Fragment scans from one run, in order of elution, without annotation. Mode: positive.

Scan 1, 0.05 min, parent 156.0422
156.042 [100.0] | 74.097 [17.8] | 130.063 [15.3] | 72.937 [10.0] | 113.964 [9.9] | 114.966 [8.7] | 73.938 [7.3] | 132.976 [7.0] | 90.948 [5.4] | 131.974 [4.9] | 132.959 [4.3] | 130.847 [2.3]

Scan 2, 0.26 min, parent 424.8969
90.977 [100.0] | 220.934 [68.9] | 288.922 [35.4] | 299.980 [3.2] | 229.848 [3.2] | 76.005 [2.9] | 53.047 [2.3]

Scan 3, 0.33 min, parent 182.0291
159.013 [100.0] | 130.982 [13.4] | 116.966 [11.5] | 144.997 [11.2] | 156.997 [6.9] | 80.945 [2.4] | 50.949 [2.2]

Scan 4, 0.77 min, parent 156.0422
156.042 [100.0] | 74.097 [16.6] | 130.063 [10.1] | 113.964 [7.0] | 72.937 [6.9] | 114.966 [6.6] | 115.964 [3.5] | 73.938 [3.1] | 132.976 [2.6] | 131.974 [2.5] | 90.947 [2.2]

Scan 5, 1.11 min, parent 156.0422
156.042 [100.0] | 74.097 [14.1] | 130.063 [12.1] | 132.976 [5.9] | 113.964 [5.5] | 72.938 [5.1] | 114.967 [4.1] | 131.974 [3.3] | 115.964 [2.6] | 90.948 [2.3] | 73.938 [2.1] | 110.959 [2.0] | 52.022 [1.8]

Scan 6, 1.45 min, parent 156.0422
156.042 [100.0] | 74.097 [19.1] | 130.063 [11.4] | 72.937 [7.4] | 114.965 [6.9] | 131.974 [4.7] | 132.977 [4.6] | 113.964 [3.8] | 73.938 [2.5] | 115.964 [2.5] | 53.959 [1.9]

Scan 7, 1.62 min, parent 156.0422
156.042 [100.0] | 74.097 [15.1] | 130.063 [13.3] | 72.937 [7.7] | 114.966 [6.0] | 113.964 [5.6] | 131.974 [3.6] | 90.947 [3.1] | 73.938 [2.9]

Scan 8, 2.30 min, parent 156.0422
156.042 [100.0] | 74.097 [12.2] | 130.063 [11.3] | 114.966 [7.0] | 72.937 [6.0] | 113.964 [5.8] | 131.974 [4.1] | 132.976 [4.0] | 73.938 [3.0] | 115.964 [2.5] | 90.948 [2.4] | 60.916 [1.8]

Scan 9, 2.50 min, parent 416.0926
362.118 [100.0] | 380.129 [36.8] | 416.093 [19.5] | 344.108 [15.2] | 406.106 [7.6] | 235.804 [6.4] | 304.087 [6.3] | 79.967 [6.2] | 70.057 [5.5]

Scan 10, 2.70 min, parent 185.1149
185.115 [100.0] | 84.960 [91.3] | 162.007 [23.5] | 102.970 [16.5] | 143.996 [15.8] | 120.981 [5.5] | 125.986 [3.5] | 180.018 [3.2] | 143.987 [3.0] | 120.965 [2.8] | 97.991 [2.7] | 116.001 [2.7] | 57.929 [2.3] | 77.112 [2.3]

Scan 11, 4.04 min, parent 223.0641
223.064 [100.0] | 199.995 [23.8] | 91.057 [20.9] | 164.042 [15.8]

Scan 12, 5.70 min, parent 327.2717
95.016 [100.0] | 310.308 [16.6] | 77.006 [15.8] | 327.272 [14.7] | 88.962 [6.8] | 89.126 [6.5] | 56.921 [5.3]

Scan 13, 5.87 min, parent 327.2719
95.016 [100.0] | 327.272 [30.2] | 77.006 [21.0] | 310.310 [16.0] | 89.060 [8.3] | 158.048 [5.8]

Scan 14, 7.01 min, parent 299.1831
299.183 [100.0] | 253.178 [10.5] | 127.997 [6.3] | 71.937 [6.2]

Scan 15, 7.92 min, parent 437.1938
437.193 [100.0] | 91.901 [12.9] | 91.907 [12.7] | 126.637 [6.6] | 93.547 [6.2] | 131.657 [6.2] | 74.176 [6.1] | 183.408 [5.6] | 63.124 [5.3] | 52.595 [5.1] | 58.453 [4.6]

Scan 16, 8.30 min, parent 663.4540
495.266 [100.0] | 439.204 [63.5] | 383.140 [46.7] | 551.327 [41.5] | 57.070 [26.5] | 327.077 [25.0] | 607.391 [20.1] | 91.905 [4.6] | 251.046 [4.3] | 627.518 [3.5] | 454.787 [3.4] | 368.313 [3.4] | 96.951 [3.1] | 353.979 [3.0] | 224.920 [2.7]

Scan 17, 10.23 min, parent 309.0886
268.062 [100.0] | 90.977 [53.4] | 228.019 [10.3] | 227.035 [10.3] | 227.129 [9.4] | 309.088 [8.9] | 229.014 [8.0] | 184.026 [3.9] | 156.190 [3.5] | 169.989 [3.5] | 136.118 [3.5] | 107.055 [3.4]

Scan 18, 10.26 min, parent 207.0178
115.964 [100.0] | 133.975 [39.2] | 184.002 [14.2] | 165.991 [8.2] | 116.972 [5.4] | 156.991 [4.9]

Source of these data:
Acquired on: Q Exactive
Material: drug tablet or capsule
Drug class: quinolone
Treatment: Ciprofloxacin
Extract: methanol-water (1:1)
Method: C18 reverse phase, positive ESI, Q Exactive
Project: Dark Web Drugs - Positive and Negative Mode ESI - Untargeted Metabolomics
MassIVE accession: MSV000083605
